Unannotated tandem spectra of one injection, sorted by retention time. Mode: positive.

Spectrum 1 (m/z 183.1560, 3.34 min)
[97.067, 14%]
[99.947, 16%]
[124.050, 15%]
[141.962, 14%]
[151.013, 17%]
[156.139, 100%]
[157.144, 36%]
[159.967, 17%]
[181.008, 14%]
[181.053, 32%]

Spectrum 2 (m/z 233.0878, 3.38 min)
[109.042, 100%]
[153.027, 62%]
[168.111, 90%]
[171.120, 83%]
[178.080, 72%]
[184.946, 65%]
[186.046, 80%]
[188.025, 67%]
[195.115, 67%]
[231.076, 63%]

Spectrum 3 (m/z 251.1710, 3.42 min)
[133.008, 53%]
[138.159, 57%]
[180.090, 69%]
[189.077, 48%]
[193.038, 53%]
[194.001, 64%]
[205.082, 49%]
[234.084, 40%]
[242.086, 61%]
[249.145, 100%]

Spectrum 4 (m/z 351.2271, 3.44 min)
[84.941, 61%]
[121.845, 63%]
[218.213, 58%]
[229.961, 64%]
[277.055, 59%]
[321.091, 70%]
[336.112, 61%]
[336.174, 62%]
[349.172, 100%]
[349.197, 81%]

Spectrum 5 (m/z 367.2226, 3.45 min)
[155.097, 57%]
[177.162, 52%]
[183.102, 50%]
[201.080, 53%]
[251.128, 83%]
[291.152, 60%]
[310.172, 95%]
[321.048, 54%]
[331.186, 62%]
[365.188, 100%]

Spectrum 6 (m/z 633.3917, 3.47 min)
[207.142, 87%]
[305.133, 93%]
[367.198, 90%]
[544.698, 83%]
[561.626, 97%]
[602.835, 95%]
[603.705, 88%]
[622.851, 85%]
[631.353, 87%]
[631.648, 100%]

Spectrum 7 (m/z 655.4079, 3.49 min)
[167.031, 66%]
[217.047, 60%]
[294.169, 66%]
[367.209, 64%]
[395.061, 60%]
[570.917, 70%]
[605.251, 70%]
[652.846, 100%]
[653.223, 90%]
[653.326, 78%]

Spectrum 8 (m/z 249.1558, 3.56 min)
[112.883, 11%]
[161.054, 65%]
[173.140, 100%]
[187.185, 85%]
[208.131, 54%]
[232.069, 61%]
[233.124, 100%]
[238.068, 83%]
[245.965, 70%]

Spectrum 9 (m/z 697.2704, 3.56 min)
[204.120, 76%]
[232.133, 75%]
[295.105, 76%]
[518.273, 100%]
[549.263, 85%]
[602.820, 79%]
[666.110, 78%]
[688.865, 81%]
[694.921, 84%]
[695.157, 78%]

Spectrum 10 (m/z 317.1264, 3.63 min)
[98.973, 64%]
[107.050, 58%]
[146.026, 66%]
[161.064, 69%]
[188.806, 60%]
[230.843, 62%]
[231.067, 56%]
[261.976, 59%]
[297.176, 64%]
[315.226, 100%]

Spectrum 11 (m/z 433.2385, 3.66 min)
[107.049, 44%]
[131.048, 58%]
[133.104, 44%]
[231.993, 51%]
[235.101, 46%]
[307.166, 74%]
[333.192, 55%]
[349.180, 65%]
[350.189, 90%]
[361.177, 100%]

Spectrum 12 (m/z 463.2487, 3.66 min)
[121.106, 52%]
[281.161, 75%]
[283.174, 55%]
[307.176, 100%]
[375.111, 65%]
[375.136, 59%]
[422.138, 61%]
[423.136, 53%]
[429.134, 54%]
[439.932, 55%]

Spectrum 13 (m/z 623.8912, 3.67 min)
[151.076, 95%]
[168.069, 100%]
[179.981, 88%]
[259.174, 98%]
[589.699, 87%]
[590.159, 90%]
[594.222, 88%]
[607.377, 87%]
[621.019, 93%]
[621.822, 88%]

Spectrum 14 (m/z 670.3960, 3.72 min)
[249.111, 100%]
[250.107, 22%]
[353.164, 22%]
[357.128, 23%]
[615.322, 23%]
[623.183, 22%]
[651.720, 28%]
[664.227, 22%]
[666.418, 23%]
[667.902, 33%]

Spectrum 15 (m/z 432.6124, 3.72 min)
[133.088, 50%]
[146.094, 69%]
[155.097, 100%]
[178.093, 57%]
[199.125, 61%]
[287.176, 52%]
[326.099, 49%]
[339.084, 51%]
[349.181, 52%]
[368.163, 52%]

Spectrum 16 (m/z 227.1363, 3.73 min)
[95.087, 23%]
[103.055, 21%]
[160.071, 21%]
[163.107, 28%]
[191.091, 22%]
[193.198, 20%]
[209.088, 20%]
[209.118, 100%]
[212.132, 22%]
[218.101, 31%]

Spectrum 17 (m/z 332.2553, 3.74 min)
[94.996, 74%]
[167.075, 79%]
[187.033, 75%]
[222.155, 64%]
[253.090, 68%]
[255.157, 100%]
[286.125, 75%]
[289.159, 67%]
[291.139, 79%]
[316.146, 72%]

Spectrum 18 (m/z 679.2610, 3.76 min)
[130.070, 79%]
[313.103, 84%]
[345.065, 74%]
[499.535, 100%]
[540.817, 87%]
[541.145, 100%]
[554.190, 84%]
[610.476, 76%]
[623.854, 74%]
[676.189, 79%]

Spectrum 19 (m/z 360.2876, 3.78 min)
[109.107, 79%]
[111.080, 77%]
[150.058, 82%]
[203.128, 82%]
[265.142, 80%]
[275.220, 89%]
[283.192, 80%]
[312.111, 100%]
[321.797, 82%]
[342.132, 86%]

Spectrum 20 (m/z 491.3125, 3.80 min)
[199.123, 97%]
[210.125, 97%]
[221.144, 57%]
[235.819, 56%]
[243.152, 82%]
[294.851, 57%]
[309.192, 100%]
[323.850, 60%]
[484.404, 60%]
[489.249, 64%]

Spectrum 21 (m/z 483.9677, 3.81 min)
[221.137, 55%]
[243.155, 51%]
[326.297, 54%]
[334.195, 52%]
[356.229, 58%]
[431.259, 52%]
[441.149, 100%]
[464.170, 51%]
[482.177, 64%]
[482.258, 65%]

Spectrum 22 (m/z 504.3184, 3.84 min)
[124.061, 51%]
[177.112, 66%]
[199.127, 52%]
[230.151, 55%]
[234.150, 55%]
[243.148, 79%]
[309.195, 100%]
[356.098, 54%]
[469.245, 52%]
[475.202, 53%]

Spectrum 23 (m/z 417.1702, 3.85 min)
[103.059, 65%]
[105.038, 68%]
[167.074, 72%]
[191.088, 72%]
[217.156, 76%]
[227.046, 63%]
[263.132, 98%]
[387.158, 67%]
[397.168, 100%]
[415.193, 95%]

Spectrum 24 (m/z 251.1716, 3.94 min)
[96.054, 86%]
[109.100, 69%]
[152.076, 73%]
[179.183, 70%]
[187.073, 85%]
[208.039, 70%]
[224.060, 73%]
[233.094, 79%]
[233.153, 71%]
[249.141, 100%]

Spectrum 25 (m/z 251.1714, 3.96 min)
[111.082, 48%]
[163.038, 53%]
[198.103, 48%]
[202.123, 38%]
[207.030, 43%]
[207.159, 50%]
[219.101, 38%]
[229.107, 46%]
[249.080, 44%]
[249.149, 100%]

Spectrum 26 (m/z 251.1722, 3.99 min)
[95.091, 68%]
[105.099, 88%]
[143.019, 100%]
[149.135, 77%]
[153.049, 79%]
[191.931, 68%]
[205.124, 75%]
[211.003, 57%]
[249.107, 95%]
[249.152, 100%]

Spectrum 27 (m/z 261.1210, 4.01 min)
[136.078, 89%]
[165.195, 71%]
[170.077, 73%]
[192.085, 60%]
[192.983, 96%]
[207.804, 84%]
[223.055, 93%]
[259.082, 96%]
[259.149, 100%]
[259.245, 76%]

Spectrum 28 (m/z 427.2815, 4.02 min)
[108.974, 52%]
[110.082, 55%]
[138.929, 46%]
[172.074, 41%]
[348.742, 42%]
[351.216, 44%]
[394.231, 43%]
[395.809, 42%]
[412.345, 46%]
[425.257, 100%]

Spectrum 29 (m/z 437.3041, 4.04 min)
[167.076, 58%]
[183.064, 67%]
[183.096, 59%]
[235.141, 63%]
[264.025, 60%]
[377.203, 63%]
[417.400, 84%]
[419.900, 69%]
[435.244, 100%]
[435.278, 92%]

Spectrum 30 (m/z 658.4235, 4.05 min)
[124.079, 56%]
[371.144, 54%]
[385.136, 57%]
[450.222, 65%]
[474.474, 61%]
[528.320, 53%]
[568.191, 59%]
[616.079, 55%]
[638.372, 53%]
[656.739, 100%]

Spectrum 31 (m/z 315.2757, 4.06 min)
[143.045, 11%]
[162.104, 9%]
[169.939, 8%]
[194.004, 8%]
[202.102, 8%]
[212.201, 100%]
[213.205, 22%]
[227.019, 8%]
[313.161, 10%]
[313.293, 10%]

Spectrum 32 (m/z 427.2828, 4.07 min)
[120.088, 33%]
[199.143, 34%]
[260.181, 45%]
[295.193, 34%]
[324.136, 100%]
[391.249, 32%]
[404.187, 38%]
[409.219, 42%]
[425.207, 84%]
[425.289, 45%]

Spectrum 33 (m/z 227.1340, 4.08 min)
[107.089, 100%]
[165.123, 69%]
[181.128, 92%]
[181.160, 72%]
[185.113, 62%]
[186.065, 73%]
[207.136, 59%]
[210.091, 61%]
[225.107, 58%]
[225.146, 69%]

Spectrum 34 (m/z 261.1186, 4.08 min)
[91.056, 63%]
[96.993, 56%]
[104.073, 53%]
[109.105, 78%]
[133.099, 63%]
[180.857, 71%]
[203.137, 60%]
[229.098, 61%]
[240.108, 100%]
[259.078, 67%]

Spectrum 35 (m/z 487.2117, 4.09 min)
[173.077, 13%]
[177.045, 13%]
[178.064, 14%]
[187.076, 13%]
[192.075, 23%]
[324.907, 13%]
[325.143, 100%]
[325.233, 14%]
[326.144, 41%]
[359.165, 13%]

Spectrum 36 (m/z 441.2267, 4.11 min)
[169.095, 68%]
[189.052, 49%]
[210.108, 69%]
[221.141, 49%]
[315.103, 53%]
[315.149, 54%]
[385.249, 65%]
[405.227, 59%]
[423.205, 68%]
[439.252, 100%]

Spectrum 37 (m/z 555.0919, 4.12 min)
[133.087, 50%]
[177.114, 67%]
[199.128, 61%]
[200.124, 39%]
[221.137, 48%]
[243.156, 50%]
[265.164, 68%]
[353.218, 51%]
[553.271, 53%]
[553.301, 100%]

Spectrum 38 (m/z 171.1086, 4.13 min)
[91.061, 53%]
[99.050, 42%]
[101.024, 42%]
[107.086, 100%]
[112.047, 41%]
[115.049, 52%]
[128.987, 44%]
[132.009, 60%]
[153.093, 36%]
[169.066, 42%]

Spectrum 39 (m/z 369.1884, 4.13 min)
[145.105, 40%]
[157.097, 33%]
[213.162, 62%]
[251.126, 29%]
[253.197, 35%]
[253.221, 31%]
[254.200, 52%]
[271.212, 48%]
[351.155, 38%]
[367.213, 100%]

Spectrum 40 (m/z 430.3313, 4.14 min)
[99.048, 66%]
[109.100, 63%]
[139.079, 66%]
[141.888, 71%]
[275.124, 73%]
[277.051, 67%]
[336.980, 71%]
[355.126, 73%]
[413.222, 100%]
[428.308, 87%]

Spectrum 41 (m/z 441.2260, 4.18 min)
[135.042, 52%]
[182.080, 47%]
[211.136, 44%]
[277.025, 55%]
[288.077, 55%]
[309.088, 49%]
[339.117, 49%]
[421.251, 49%]
[439.193, 49%]
[439.234, 100%]

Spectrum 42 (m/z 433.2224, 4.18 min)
[123.081, 29%]
[155.070, 100%]
[176.892, 31%]
[235.098, 30%]
[300.229, 31%]
[358.162, 34%]
[389.176, 66%]
[401.219, 43%]
[402.009, 30%]
[413.216, 69%]

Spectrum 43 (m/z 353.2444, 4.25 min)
[189.071, 70%]
[222.039, 63%]
[227.064, 54%]
[243.124, 57%]
[267.152, 58%]
[277.234, 59%]
[293.205, 56%]
[301.200, 67%]
[351.215, 86%]
[351.288, 100%]

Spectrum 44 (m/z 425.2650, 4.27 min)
[169.015, 78%]
[177.090, 77%]
[204.865, 60%]
[219.110, 71%]
[268.930, 73%]
[308.120, 71%]
[329.768, 56%]
[391.107, 69%]
[407.249, 59%]
[423.241, 100%]

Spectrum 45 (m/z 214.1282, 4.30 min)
[104.891, 100%]
[110.061, 65%]
[128.173, 65%]
[171.135, 82%]
[186.092, 84%]
[192.033, 65%]
[194.129, 82%]
[196.125, 85%]
[199.157, 91%]
[204.105, 98%]

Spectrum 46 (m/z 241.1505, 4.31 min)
[123.079, 87%]
[124.081, 92%]
[163.081, 79%]
[164.084, 100%]
[167.010, 98%]
[168.113, 92%]
[203.106, 96%]
[222.155, 85%]
[223.212, 96%]
[239.125, 81%]

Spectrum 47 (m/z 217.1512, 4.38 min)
[125.096, 72%]
[145.112, 31%]
[153.098, 40%]
[168.077, 31%]
[177.092, 30%]
[197.124, 27%]
[199.133, 100%]
[200.137, 44%]
[207.076, 27%]
[215.157, 29%]

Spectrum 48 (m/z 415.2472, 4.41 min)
[107.089, 64%]
[145.100, 59%]
[227.094, 58%]
[227.132, 100%]
[311.275, 58%]
[315.121, 71%]
[351.121, 70%]
[376.651, 64%]
[397.216, 57%]
[413.271, 88%]

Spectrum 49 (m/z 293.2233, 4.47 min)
[109.109, 12%]
[129.069, 12%]
[129.889, 16%]
[160.134, 100%]
[161.140, 12%]
[192.091, 15%]
[225.065, 13%]
[235.168, 12%]
[255.271, 12%]
[257.165, 13%]

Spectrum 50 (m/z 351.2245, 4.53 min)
[105.884, 92%]
[133.865, 67%]
[135.047, 61%]
[139.108, 59%]
[183.094, 61%]
[212.092, 85%]
[225.113, 65%]
[233.111, 70%]
[309.158, 77%]
[349.200, 100%]

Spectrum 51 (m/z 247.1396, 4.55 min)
[98.985, 88%]
[105.069, 100%]
[148.121, 92%]
[158.058, 98%]
[171.096, 94%]
[191.917, 92%]
[201.061, 82%]
[203.089, 82%]
[209.149, 84%]
[245.285, 84%]

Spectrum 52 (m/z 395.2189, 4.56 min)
[141.126, 66%]
[151.113, 62%]
[156.092, 61%]
[279.123, 61%]
[289.156, 89%]
[327.247, 65%]
[377.269, 91%]
[379.188, 62%]
[393.227, 100%]
[393.264, 76%]

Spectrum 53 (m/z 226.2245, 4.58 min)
[107.083, 59%]
[127.078, 67%]
[143.107, 59%]
[162.957, 79%]
[180.898, 68%]
[186.965, 60%]
[201.100, 68%]
[209.157, 100%]
[211.125, 68%]
[224.171, 71%]

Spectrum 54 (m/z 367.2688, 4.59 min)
[97.061, 44%]
[191.118, 39%]
[204.919, 41%]
[211.058, 37%]
[226.192, 38%]
[227.137, 35%]
[237.151, 43%]
[282.180, 37%]
[305.179, 45%]
[365.190, 100%]

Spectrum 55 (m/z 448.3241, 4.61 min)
[149.128, 78%]
[203.171, 76%]
[209.120, 81%]
[214.166, 78%]
[227.124, 75%]
[274.191, 100%]
[302.137, 75%]
[331.143, 89%]
[346.138, 94%]
[389.390, 84%]

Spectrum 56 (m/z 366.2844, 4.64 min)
[157.106, 100%]
[167.082, 70%]
[178.861, 66%]
[229.192, 76%]
[231.103, 78%]
[250.083, 71%]
[283.127, 68%]
[289.152, 86%]
[333.177, 80%]
[349.191, 68%]

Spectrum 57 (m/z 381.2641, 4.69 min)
[107.089, 81%]
[117.076, 71%]
[191.033, 85%]
[269.104, 74%]
[295.197, 73%]
[329.223, 100%]
[344.238, 76%]
[363.258, 73%]
[379.167, 77%]
[379.204, 79%]

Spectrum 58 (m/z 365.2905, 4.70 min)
[118.038, 41%]
[147.058, 45%]
[191.121, 41%]
[262.213, 100%]
[270.892, 41%]
[289.159, 68%]
[306.926, 37%]
[307.274, 70%]
[309.249, 41%]
[347.224, 48%]

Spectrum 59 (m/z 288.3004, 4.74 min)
[94.880, 71%]
[99.079, 82%]
[144.104, 58%]
[206.993, 57%]
[229.078, 58%]
[241.231, 87%]
[245.020, 60%]
[272.261, 100%]
[273.270, 61%]
[280.161, 58%]

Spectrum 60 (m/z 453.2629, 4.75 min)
[158.013, 92%]
[158.123, 74%]
[283.096, 76%]
[344.825, 81%]
[379.188, 84%]
[389.193, 74%]
[444.691, 100%]
[450.729, 100%]
[451.205, 84%]
[451.257, 76%]

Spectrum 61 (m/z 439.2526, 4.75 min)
[106.050, 80%]
[193.054, 84%]
[349.311, 77%]
[352.808, 95%]
[353.235, 77%]
[379.161, 77%]
[386.814, 79%]
[411.376, 80%]
[421.247, 77%]
[437.281, 100%]

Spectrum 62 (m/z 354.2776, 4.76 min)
[121.065, 97%]
[221.180, 84%]
[277.206, 76%]
[277.227, 100%]
[317.205, 78%]
[326.149, 84%]
[337.240, 86%]
[343.695, 76%]
[352.169, 93%]
[352.352, 76%]

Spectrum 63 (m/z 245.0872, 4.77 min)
[97.965, 81%]
[171.132, 95%]
[175.031, 61%]
[178.114, 64%]
[184.129, 66%]
[187.125, 85%]
[193.063, 100%]
[198.153, 78%]
[227.130, 76%]
[243.052, 70%]

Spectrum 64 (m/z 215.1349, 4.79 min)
[105.040, 90%]
[105.056, 100%]
[131.093, 98%]
[133.074, 76%]
[135.077, 62%]
[157.101, 84%]
[169.074, 92%]
[169.162, 68%]
[170.979, 64%]
[184.094, 96%]

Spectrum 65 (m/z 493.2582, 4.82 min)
[209.151, 87%]
[254.191, 91%]
[349.021, 85%]
[369.141, 91%]
[419.378, 96%]
[433.913, 85%]
[437.206, 85%]
[471.911, 96%]
[477.330, 85%]
[491.330, 100%]

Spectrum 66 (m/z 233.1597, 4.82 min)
[145.966, 79%]
[149.055, 18%]
[159.080, 86%]
[160.144, 80%]
[163.109, 68%]
[171.135, 70%]
[173.106, 62%]
[182.072, 100%]
[227.841, 53%]
[231.103, 51%]

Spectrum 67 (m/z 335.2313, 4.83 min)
[78.055, 64%]
[115.058, 66%]
[134.072, 60%]
[242.082, 61%]
[244.989, 67%]
[263.098, 66%]
[277.138, 60%]
[295.127, 66%]
[315.308, 89%]
[316.283, 100%]

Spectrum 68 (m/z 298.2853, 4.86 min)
[120.088, 20%]
[241.197, 18%]
[251.171, 19%]
[257.249, 19%]
[261.177, 18%]
[262.250, 17%]
[276.148, 19%]
[279.254, 27%]
[280.267, 100%]
[282.273, 19%]

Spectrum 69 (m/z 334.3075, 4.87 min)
[120.064, 33%]
[224.099, 29%]
[226.102, 26%]
[261.834, 29%]
[280.265, 44%]
[298.270, 46%]
[314.270, 26%]
[316.287, 100%]
[316.327, 30%]
[317.290, 49%]

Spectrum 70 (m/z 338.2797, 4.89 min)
[125.992, 71%]
[131.005, 72%]
[149.092, 68%]
[203.040, 68%]
[207.142, 83%]
[265.930, 80%]
[273.147, 100%]
[289.149, 77%]
[320.232, 85%]
[320.289, 68%]

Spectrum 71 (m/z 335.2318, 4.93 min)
[111.090, 70%]
[217.091, 60%]
[224.120, 67%]
[287.226, 83%]
[292.185, 56%]
[304.139, 56%]
[319.193, 50%]
[321.315, 62%]
[333.168, 52%]
[333.206, 100%]

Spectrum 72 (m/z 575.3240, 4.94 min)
[221.112, 58%]
[227.128, 88%]
[241.114, 76%]
[369.198, 73%]
[401.210, 81%]
[407.233, 58%]
[415.235, 100%]
[468.135, 62%]
[557.295, 89%]
[558.301, 66%]

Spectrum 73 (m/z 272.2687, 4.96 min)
[112.120, 34%]
[133.104, 33%]
[149.873, 30%]
[167.968, 27%]
[224.027, 34%]
[224.234, 52%]
[237.181, 28%]
[254.247, 100%]
[255.245, 52%]
[270.136, 30%]

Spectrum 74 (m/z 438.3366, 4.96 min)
[128.994, 43%]
[171.104, 100%]
[184.008, 66%]
[255.169, 44%]
[309.165, 43%]
[374.155, 47%]
[378.231, 45%]
[392.663, 46%]
[430.487, 62%]
[431.731, 52%]

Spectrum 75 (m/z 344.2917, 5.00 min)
[101.022, 23%]
[141.062, 24%]
[183.134, 21%]
[226.267, 24%]
[231.157, 22%]
[239.143, 29%]
[240.233, 42%]
[285.206, 100%]
[294.110, 23%]
[342.272, 22%]

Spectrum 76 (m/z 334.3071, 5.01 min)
[109.098, 40%]
[175.149, 39%]
[175.988, 39%]
[205.085, 45%]
[209.074, 40%]
[211.116, 46%]
[275.933, 49%]
[291.091, 41%]
[316.286, 83%]
[317.288, 100%]

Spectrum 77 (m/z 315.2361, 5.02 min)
[147.120, 98%]
[162.084, 100%]
[163.040, 79%]
[179.173, 83%]
[241.040, 79%]
[269.149, 100%]
[277.207, 98%]
[280.167, 96%]
[281.254, 92%]
[286.104, 96%]

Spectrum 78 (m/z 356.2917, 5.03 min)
[129.064, 78%]
[247.002, 81%]
[275.200, 81%]
[295.180, 76%]
[299.035, 81%]
[299.218, 100%]
[321.255, 86%]
[353.975, 78%]
[354.298, 75%]
[354.676, 78%]

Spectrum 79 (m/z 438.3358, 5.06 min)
[145.100, 65%]
[151.120, 79%]
[258.029, 65%]
[275.140, 65%]
[345.135, 92%]
[376.241, 65%]
[378.239, 66%]
[390.245, 72%]
[405.011, 72%]
[436.280, 100%]

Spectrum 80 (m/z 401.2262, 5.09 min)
[133.088, 65%]
[171.139, 73%]
[188.156, 61%]
[235.144, 71%]
[270.242, 100%]
[287.088, 73%]
[325.140, 66%]
[381.258, 63%]
[389.205, 70%]
[399.230, 77%]

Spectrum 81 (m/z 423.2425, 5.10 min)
[151.115, 84%]
[156.115, 100%]
[197.057, 93%]
[198.120, 89%]
[219.815, 98%]
[246.099, 96%]
[273.193, 91%]
[325.244, 98%]
[351.065, 89%]
[368.216, 87%]

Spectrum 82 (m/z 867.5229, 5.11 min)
[98.925, 90%]
[187.101, 78%]
[209.143, 74%]
[219.995, 100%]
[283.066, 94%]
[471.746, 78%]
[501.574, 71%]
[509.251, 75%]
[565.291, 78%]
[768.264, 75%]

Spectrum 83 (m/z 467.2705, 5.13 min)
[149.130, 55%]
[251.072, 62%]
[265.148, 65%]
[329.142, 59%]
[338.274, 60%]
[367.277, 62%]
[428.223, 56%]
[432.686, 70%]
[464.255, 58%]
[465.289, 100%]

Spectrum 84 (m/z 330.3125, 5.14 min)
[161.044, 6%]
[211.205, 9%]
[229.234, 7%]
[264.270, 10%]
[265.273, 10%]
[277.252, 11%]
[292.270, 6%]
[294.279, 100%]
[295.282, 11%]
[312.292, 25%]

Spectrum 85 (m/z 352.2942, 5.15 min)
[160.126, 84%]
[233.152, 90%]
[262.124, 80%]
[265.291, 84%]
[277.184, 88%]
[289.179, 92%]
[294.978, 80%]
[313.297, 86%]
[333.213, 94%]
[350.206, 100%]

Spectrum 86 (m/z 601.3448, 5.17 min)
[143.055, 37%]
[295.864, 37%]
[323.867, 35%]
[413.221, 100%]
[413.277, 42%]
[504.154, 36%]
[526.496, 35%]
[557.699, 39%]
[583.315, 61%]
[584.301, 55%]

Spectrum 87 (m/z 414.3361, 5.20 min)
[125.103, 85%]
[128.042, 85%]
[193.126, 87%]
[224.197, 93%]
[265.090, 82%]
[310.682, 93%]
[320.132, 87%]
[329.211, 100%]
[353.134, 87%]
[383.135, 94%]

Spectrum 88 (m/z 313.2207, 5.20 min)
[120.007, 86%]
[151.042, 78%]
[185.154, 75%]
[196.091, 78%]
[245.139, 71%]
[250.140, 71%]
[253.155, 100%]
[269.116, 79%]
[277.209, 71%]
[295.286, 71%]

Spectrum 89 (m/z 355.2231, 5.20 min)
[149.853, 52%]
[172.126, 52%]
[179.066, 55%]
[207.116, 51%]
[239.150, 71%]
[260.204, 59%]
[279.232, 49%]
[335.171, 51%]
[353.197, 49%]
[353.234, 100%]

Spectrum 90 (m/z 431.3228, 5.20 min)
[139.115, 43%]
[251.135, 39%]
[254.248, 100%]
[255.064, 34%]
[255.254, 34%]
[256.264, 41%]
[303.058, 33%]
[341.114, 40%]
[386.661, 38%]
[429.311, 62%]

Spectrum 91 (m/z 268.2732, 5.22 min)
[108.043, 89%]
[130.086, 100%]
[195.025, 76%]
[209.074, 71%]
[245.135, 92%]
[245.809, 78%]
[247.118, 87%]
[248.980, 73%]
[252.190, 78%]
[266.108, 71%]

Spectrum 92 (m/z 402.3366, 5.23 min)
[91.062, 81%]
[94.106, 59%]
[118.995, 66%]
[245.123, 65%]
[270.244, 71%]
[312.188, 81%]
[327.124, 87%]
[328.973, 68%]
[378.208, 100%]
[392.044, 81%]

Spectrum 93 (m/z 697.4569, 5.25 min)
[163.119, 57%]
[310.233, 60%]
[381.400, 55%]
[398.176, 60%]
[491.311, 59%]
[492.307, 56%]
[509.325, 100%]
[603.392, 59%]
[637.362, 77%]
[654.818, 55%]

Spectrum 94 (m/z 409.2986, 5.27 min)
[111.030, 80%]
[125.094, 77%]
[154.199, 77%]
[159.085, 73%]
[268.265, 89%]
[322.147, 71%]
[349.244, 73%]
[366.683, 100%]
[379.184, 80%]
[407.241, 86%]

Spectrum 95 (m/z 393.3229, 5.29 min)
[243.099, 57%]
[269.264, 58%]
[290.246, 77%]
[292.999, 59%]
[333.200, 100%]
[341.106, 58%]
[341.676, 59%]
[390.793, 63%]
[391.198, 58%]
[391.363, 69%]

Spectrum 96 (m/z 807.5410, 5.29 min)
[335.306, 19%]
[348.776, 17%]
[389.150, 16%]
[393.310, 100%]
[394.309, 30%]
[395.231, 16%]
[409.208, 18%]
[437.193, 30%]
[438.229, 15%]
[804.469, 31%]

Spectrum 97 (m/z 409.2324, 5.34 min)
[104.852, 37%]
[109.919, 33%]
[137.133, 26%]
[223.179, 28%]
[282.200, 33%]
[356.263, 27%]
[364.210, 29%]
[365.099, 29%]
[400.224, 26%]
[407.246, 100%]

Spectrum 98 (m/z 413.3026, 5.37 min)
[119.089, 57%]
[254.249, 33%]
[254.280, 33%]
[304.143, 35%]
[325.675, 32%]
[359.228, 32%]
[379.196, 33%]
[386.719, 41%]
[396.272, 36%]
[411.340, 100%]

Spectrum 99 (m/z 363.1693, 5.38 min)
[119.087, 32%]
[204.083, 33%]
[257.064, 33%]
[297.163, 39%]
[304.240, 37%]
[326.302, 36%]
[344.315, 85%]
[346.179, 32%]
[361.091, 33%]
[363.168, 100%]

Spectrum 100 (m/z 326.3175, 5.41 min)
[143.069, 57%]
[196.005, 52%]
[242.095, 55%]
[268.288, 53%]
[278.282, 91%]
[285.286, 73%]
[308.292, 100%]
[309.299, 73%]
[310.310, 56%]
[317.138, 69%]

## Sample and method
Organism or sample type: Homo sapiens
MS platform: maXis
Sample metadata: material: skin swab; extract: ethanol-water (1:1); method: electrospray ionization (positive), C18 reverse phase, maXis Impact; clinical group: healthy
Data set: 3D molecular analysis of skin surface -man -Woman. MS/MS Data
